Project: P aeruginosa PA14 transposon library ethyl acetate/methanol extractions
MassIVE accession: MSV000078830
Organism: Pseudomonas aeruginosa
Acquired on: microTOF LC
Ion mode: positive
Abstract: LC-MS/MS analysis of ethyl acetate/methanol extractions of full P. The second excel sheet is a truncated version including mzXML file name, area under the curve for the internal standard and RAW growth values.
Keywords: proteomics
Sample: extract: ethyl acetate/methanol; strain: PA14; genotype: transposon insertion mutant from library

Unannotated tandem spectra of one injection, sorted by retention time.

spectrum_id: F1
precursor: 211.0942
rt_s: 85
mz_array: [78.9998,98.0601,116.0475,154.0704,168.0685,169.0682,181.0834,183.0898,196.0672,197.0727]
intensity_array: [11,15,9,12,100,18,9,25,50,39]

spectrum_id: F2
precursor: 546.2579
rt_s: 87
mz_array: [152.0750,185.0903,187.1120,215.1366,230.1139,235.0930,286.0760,332.1456,333.1441,346.3285]
intensity_array: [10,29,13,33,16,33,8,100,10,8]

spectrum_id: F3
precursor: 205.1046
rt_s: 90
mz_array: [91.0575,115.0553,117.0620,118.0667,130.0652,142.0660,143.0726,144.0813,146.0603,170.0597]
intensity_array: [24,20,22,55,19,21,64,56,100,23]

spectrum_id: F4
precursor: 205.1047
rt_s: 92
mz_array: [117.0608,118.0664,130.0669,132.0829,142.0658,143.0733,144.0806,146.0616,159.0916,188.0755]
intensity_array: [17,67,13,32,17,53,21,100,14,14]

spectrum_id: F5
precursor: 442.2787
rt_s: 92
mz_array: [70.0680,72.0882,86.0967,133.0606,173.1272,185.1656,213.0903,230.1140,231.1171,244.1266]
intensity_array: [5,5,4,3,4,22,11,100,6,10]

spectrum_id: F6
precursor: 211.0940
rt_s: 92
mz_array: [102.9669,152.0434,168.0669,169.0690,179.0651,181.0737,183.0915,193.0727,196.0614,197.0717]
intensity_array: [6,7,100,14,8,8,34,7,58,33]

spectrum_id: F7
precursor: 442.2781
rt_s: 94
mz_array: [70.0679,86.0990,147.0782,165.9111,185.1672,213.0890,230.1137,231.1170,233.0673,244.1297]
intensity_array: [4,8,4,2,7,23,100,11,5,9]

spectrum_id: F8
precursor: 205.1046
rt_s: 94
mz_array: [91.0549,115.0585,117.0631,118.0676,130.0678,142.0676,143.0729,144.0808,146.0609,170.0593]
intensity_array: [24,25,30,74,22,39,75,46,100,34]

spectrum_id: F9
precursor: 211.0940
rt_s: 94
mz_array: [114.0917,139.0437,140.0451,168.0710,169.0755,176.0531,183.0912,193.0815,196.0651,197.0690]
intensity_array: [5,7,6,100,15,7,57,6,46,33]

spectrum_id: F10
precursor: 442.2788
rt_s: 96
mz_array: [70.0668,86.0973,133.0616,147.0757,173.1320,185.1646,213.0934,230.1142,231.1179,244.1288]
intensity_array: [6,4,4,4,3,10,17,100,4,8]

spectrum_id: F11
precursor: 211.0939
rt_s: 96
mz_array: [154.0700,167.0709,168.0680,169.0695,181.0804,182.0869,183.0926,184.0967,196.0677,197.0686]
intensity_array: [6,5,100,7,8,8,52,6,43,10]

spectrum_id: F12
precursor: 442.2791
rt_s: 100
mz_array: [70.0679,86.0989,133.0623,147.0789,185.1660,213.0893,230.1161,231.1203,233.0710,244.1282]
intensity_array: [8,9,5,4,7,22,100,9,4,14]

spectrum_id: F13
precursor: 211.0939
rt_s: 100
mz_array: [167.0589,168.0695,169.0743,179.0629,181.0780,182.0834,183.0918,184.0989,196.0641,197.0743]
intensity_array: [4,100,11,3,7,3,29,6,24,10]

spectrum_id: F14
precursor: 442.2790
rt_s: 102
mz_array: [70.0690,86.0980,130.0517,147.0779,173.1275,185.1670,213.0890,230.1161,231.1193,244.1305]
intensity_array: [4,10,3,7,4,10,16,100,11,20]

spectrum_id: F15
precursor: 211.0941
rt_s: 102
mz_array: [168.0692,169.0731,179.0581,181.0770,182.0816,183.0925,184.0911,196.0639,197.0681,198.0724]
intensity_array: [100,11,2,3,9,31,4,34,18,5]

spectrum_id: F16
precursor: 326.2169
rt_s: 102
mz_array: [70.0669,86.1003,116.0715,120.0611,128.0564,166.0755,182.0317,183.1514,213.1231,215.1286]
intensity_array: [13,14,11,9,5,6,4,25,100,5]

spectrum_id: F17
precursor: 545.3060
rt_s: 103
mz_array: [102.0571,119.0872,153.1035,213.0830,215.1400,230.1152,245.0759,256.1346,316.1823,409.2051]
intensity_array: [14,17,14,14,87,100,16,16,23,15]

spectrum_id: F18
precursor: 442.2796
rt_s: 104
mz_array: [70.0701,86.0979,147.0778,169.1356,173.1287,185.1646,213.0889,230.1155,231.1165,244.1304]
intensity_array: [9,13,20,9,14,13,32,100,9,60]

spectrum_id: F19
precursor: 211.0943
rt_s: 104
mz_array: [118.0539,141.0578,144.0697,168.0703,169.0725,181.0787,183.0931,184.0949,196.0647,197.0704]
intensity_array: [3,4,4,100,17,11,40,12,36,15]

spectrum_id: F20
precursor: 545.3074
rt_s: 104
mz_array: [181.0921,195.0825,203.1024,215.1399,216.1462,230.1138,244.1274,316.1877,317.1895,331.1606]
intensity_array: [21,32,20,100,20,75,16,13,13,13]

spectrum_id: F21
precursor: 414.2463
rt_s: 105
mz_array: [116.0731,147.0796,171.1489,213.1226,214.1263,226.1196,227.1089,244.1322,245.1279,325.6739]
intensity_array: [11,51,22,66,11,10,19,100,8,8]

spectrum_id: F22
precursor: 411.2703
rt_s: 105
mz_array: [70.0680,116.0678,143.1167,147.0783,164.1182,171.1505,213.1254,244.1317,245.1088,246.1152]
intensity_array: [11,6,7,15,7,12,100,17,17,6]

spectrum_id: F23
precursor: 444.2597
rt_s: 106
mz_array: [70.0686,130.0525,147.0786,169.1355,173.1291,185.1630,227.1054,230.1141,244.1304,245.1328]
intensity_array: [7,7,32,7,22,6,15,25,100,13]

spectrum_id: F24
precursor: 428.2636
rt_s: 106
mz_array: [86.0974,130.0525,147.0793,157.1355,183.1515,226.1223,227.1054,244.1313,245.1361,314.1669]
intensity_array: [8,13,33,3,4,4,23,100,7,3]

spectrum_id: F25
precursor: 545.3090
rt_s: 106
mz_array: [119.0845,195.0790,202.1146,213.0921,215.1415,216.1413,230.1155,298.1753,316.1903,331.1667]
intensity_array: [10,12,5,8,100,6,61,7,27,15]

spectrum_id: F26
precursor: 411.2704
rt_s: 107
mz_array: [116.0710,136.0762,147.0792,171.1447,199.0704,199.1423,213.1256,214.1275,244.1288,245.1152]
intensity_array: [7,9,18,7,7,7,100,15,38,8]

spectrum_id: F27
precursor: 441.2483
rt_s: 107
mz_array: [70.0680,147.0813,169.1352,173.1307,197.1303,201.1257,213.1228,227.1043,230.1131,244.1315]
intensity_array: [27,33,63,38,77,33,43,63,64,100]

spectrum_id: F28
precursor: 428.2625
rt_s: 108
mz_array: [70.0708,86.0988,130.0517,147.0786,148.0796,157.1351,180.0766,227.1035,244.1323,245.1351]
intensity_array: [8,7,13,26,4,8,4,11,100,11]

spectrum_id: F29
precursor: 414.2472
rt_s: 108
mz_array: [70.0677,130.0521,143.1198,147.0774,171.1505,213.1244,214.1265,227.1056,244.1303,245.1343]
intensity_array: [15,6,8,58,6,36,11,15,100,8]

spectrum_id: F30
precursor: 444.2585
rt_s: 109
mz_array: [70.0674,147.0772,169.1354,173.1282,197.1267,227.1025,230.1138,231.0988,244.1313,326.1790]
intensity_array: [23,44,84,40,41,61,43,39,100,26]

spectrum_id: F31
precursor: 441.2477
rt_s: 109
mz_array: [70.0708,116.0750,169.1340,197.1287,213.1175,227.1062,230.1131,231.1190,244.1365,309.1529]
intensity_array: [15,27,100,57,32,64,64,15,30,14]

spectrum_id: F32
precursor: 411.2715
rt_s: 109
mz_array: [70.0709,143.1210,147.0766,171.1504,172.1597,213.1247,214.1272,227.1036,244.1312,245.1347]
intensity_array: [8,9,28,21,7,100,18,13,63,8]

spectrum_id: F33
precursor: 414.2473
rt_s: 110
mz_array: [70.0689,86.0983,130.0514,143.1184,147.0778,213.1237,214.1298,227.1041,244.1314,245.1312]
intensity_array: [13,10,11,16,63,38,8,10,100,8]

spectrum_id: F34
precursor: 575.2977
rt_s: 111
mz_array: [216.0955,217.1319,218.1430,226.1243,234.1106,245.1288,314.1375,331.1636,428.2144,429.2144]
intensity_array: [31,100,23,24,37,29,28,75,75,28]

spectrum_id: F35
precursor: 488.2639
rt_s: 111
mz_array: [120.0842,147.0744,171.0808,182.0476,199.0782,217.1369,229.1555,244.1316,245.1321,341.1820]
intensity_array: [27,41,22,24,17,57,77,100,31,66]

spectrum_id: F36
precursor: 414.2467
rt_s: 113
mz_array: [70.0667,116.0716,130.0500,147.0772,171.1513,172.1497,213.1246,214.1284,227.1054,244.1306]
intensity_array: [11,8,10,20,6,5,100,12,7,18]

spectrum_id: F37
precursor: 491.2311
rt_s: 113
mz_array: [171.0779,182.0470,217.1318,229.1539,230.1593,244.1327,245.1305,246.0414,263.0721,341.1877]
intensity_array: [16,78,22,100,17,33,13,11,14,18]

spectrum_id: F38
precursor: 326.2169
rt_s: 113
mz_array: [70.0691,86.0983,96.0820,116.0724,183.1533,199.1118,213.1273,215.1383,259.1018,268.1362]
intensity_array: [31,34,10,20,17,9,100,8,9,8]

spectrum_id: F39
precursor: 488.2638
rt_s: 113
mz_array: [120.0825,147.0755,171.0772,182.0449,217.1361,229.1566,244.1351,245.1325,341.1833,342.1777]
intensity_array: [14,23,13,33,37,100,51,22,61,13]

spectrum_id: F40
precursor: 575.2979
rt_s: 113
mz_array: [120.0826,198.1294,217.1376,218.1348,226.1205,234.1075,245.1285,331.1597,428.2122,429.2103]
intensity_array: [21,17,71,22,61,40,41,79,100,34]

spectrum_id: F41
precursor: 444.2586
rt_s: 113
mz_array: [70.0661,86.0961,147.0762,173.1302,227.1027,230.1142,231.0972,244.1304,245.1326,263.1083]
intensity_array: [11,12,40,17,21,7,25,100,28,9]

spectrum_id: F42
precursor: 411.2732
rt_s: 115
mz_array: [70.0681,72.0836,116.0726,171.1493,172.1538,199.1448,213.1256,214.1274,215.1252]
intensity_array: [7,2,12,9,2,2,100,10,1]

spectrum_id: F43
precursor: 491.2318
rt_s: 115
mz_array: [171.0770,182.0450,215.1399,217.1335,229.1557,230.1584,244.1314,245.1275,247.1294,341.1844]
intensity_array: [14,40,24,33,100,10,47,12,11,18]

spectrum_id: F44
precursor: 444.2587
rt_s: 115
mz_array: [86.1007,147.0774,173.1315,215.1449,227.1066,231.0929,244.1297,245.1214,300.1638,400.3862]
intensity_array: [9,48,34,13,10,16,100,18,10,10]

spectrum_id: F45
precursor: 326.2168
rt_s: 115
mz_array: [86.1020,110.0706,116.0729,183.1490,185.1686,190.0319,213.1255,214.1256,215.1320,229.1544]
intensity_array: [15,7,44,30,22,16,100,19,13,27]

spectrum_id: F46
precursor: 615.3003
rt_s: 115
mz_array: [129.1035,181.0984,209.0946,222.1259,240.1376,247.1121,248.1152,249.1064,351.1675,369.1750]
intensity_array: [8,8,14,8,15,100,11,10,14,20]

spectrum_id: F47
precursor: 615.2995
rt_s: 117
mz_array: [129.1025,150.0608,209.0942,222.1270,240.1337,247.1130,248.1160,249.1082,351.1669,369.1763]
intensity_array: [12,9,11,6,12,100,8,6,10,14]

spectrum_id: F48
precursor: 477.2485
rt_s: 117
mz_array: [70.0682,150.0588,151.0625,157.0986,168.0653,214.0493,217.1146,229.1557,230.1578,249.0928]
intensity_array: [10,11,37,12,15,17,11,100,8,14]

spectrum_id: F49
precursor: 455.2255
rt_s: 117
mz_array: [114.0990,195.0713,211.1507,212.1575,215.1421,216.1449,225.1277,230.1188,241.0957,245.1112]
intensity_array: [9,27,11,9,100,16,10,11,10,26]

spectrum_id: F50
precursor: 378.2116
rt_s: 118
mz_array: [116.0706,119.0487,136.0787,137.0839,154.1022,199.1101,235.1462,244.1099,275.1225,280.1247]
intensity_array: [15,14,100,19,8,8,19,8,9,8]

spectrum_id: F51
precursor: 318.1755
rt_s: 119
mz_array: [70.0696,120.0820,125.0727,129.1047,153.1053,160.0792,217.1374,227.1200,255.1176,300.1714]
intensity_array: [18,23,23,17,30,23,16,26,37,100]

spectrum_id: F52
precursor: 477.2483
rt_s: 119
mz_array: [70.0690,150.0564,151.0619,157.0974,168.0703,214.0575,229.1557,230.1575,249.0916,378.1372]
intensity_array: [9,14,9,19,16,29,100,20,16,14]

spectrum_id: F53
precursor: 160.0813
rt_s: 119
mz_array: [77.0409,95.0540,115.0473,116.0475,117.0603,118.0611,119.0744,130.0674,146.0602,160.0794]
intensity_array: [8,8,4,6,12,4,5,7,4,100]

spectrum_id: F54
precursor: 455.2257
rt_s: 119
mz_array: [70.0695,129.0681,167.0836,169.1373,185.1644,195.0761,213.0912,215.1418,241.0821,245.1149]
intensity_array: [13,5,11,10,5,12,9,100,10,13]

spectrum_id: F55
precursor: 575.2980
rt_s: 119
mz_array: [120.0844,198.1223,213.1162,216.1119,217.1326,226.1219,244.1234,245.1288,331.1599,428.2147]
intensity_array: [24,15,10,11,50,36,15,30,64,100]

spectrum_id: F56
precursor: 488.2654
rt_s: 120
mz_array: [70.0682,120.0845,147.0813,197.1290,217.1342,227.1018,244.1339,245.1230,341.1845,342.1994]
intensity_array: [35,38,25,29,78,26,100,33,75,33]

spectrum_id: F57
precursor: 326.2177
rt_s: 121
mz_array: [70.0685,72.0829,84.0810,86.0971,116.0736,183.1463,185.1669,213.1268,214.1261,229.1557]
intensity_array: [32,10,8,52,79,16,58,100,13,24]

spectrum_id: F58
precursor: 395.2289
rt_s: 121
mz_array: [110.0737,155.0956,176.0788,199.1138,217.1189,221.1053,249.0968,266.1274,267.1326,363.1740]
intensity_array: [55,29,19,15,47,18,45,100,21,15]

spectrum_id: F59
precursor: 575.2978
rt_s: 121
mz_array: [70.0681,120.0850,198.1267,215.1381,217.1379,226.1197,244.1275,245.1302,331.1628,428.2140]
intensity_array: [31,22,18,32,57,20,24,39,66,100]

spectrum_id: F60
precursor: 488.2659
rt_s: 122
mz_array: [86.0975,120.0833,195.1154,213.1187,217.1374,218.1345,225.1223,244.1328,245.1289,341.1866]
intensity_array: [19,57,18,21,26,18,17,86,45,100]
